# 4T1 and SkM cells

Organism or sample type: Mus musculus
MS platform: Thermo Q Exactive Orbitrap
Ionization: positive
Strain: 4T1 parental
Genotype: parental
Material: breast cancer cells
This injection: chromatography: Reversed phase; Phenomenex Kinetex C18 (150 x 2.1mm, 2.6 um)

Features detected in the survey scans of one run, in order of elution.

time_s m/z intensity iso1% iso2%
130 149.060 3.9e3 - -
130 123.971 3.3e3 - -
130 251.200 3.0e3 - -
130 253.179 2.7e3 - -
130 213.978 2.0e3 - -
130 143.081 1.8e3 - -
130 84.057 2.4e4 - -
130 281.081 9.1e3 - -
130 329.231 6.4e3 - -
130 314.268 5.8e3 - -
130 227.200 5.1e3 - -
130 217.162 4.4e3 - -
130 259.151 3.1e3 - -
130 215.125 2.8e3 - -
130 281.174 2.3e3 - -
130 417.260 1.8e3 - -
130 267.195 1.6e3 - -
130 165.139 1.5e3 - -
131 332.279 3.1e5 - -
131 354.261 7.5e4 - -
131 376.306 3.4e4 - -
131 310.235 2.9e4 - -
131 398.287 1.1e4 - -
131 150.112 5.2e3 - -
131 106.086 5.1e3 - -
131 260.222 4.6e3 - -
131 212.201 3.4e3 - -
131 125.084 3.1e3 - -
131 171.094 1.9e3 - -
131 345.263 1.4e3 - -
131 209.154 2.3e4 - -
131 230.211 2.0e4 - -
131 274.237 1.3e4 - -
131 299.258 9.4e3 - -
131 279.159 6.6e3 - -
131 317.269 3.4e3 - -
131 291.193 2.1e3 - -
131 809.586 1.8e3 - -
131 215.089 1.7e3 - -
132 182.009 1.3e4 - -
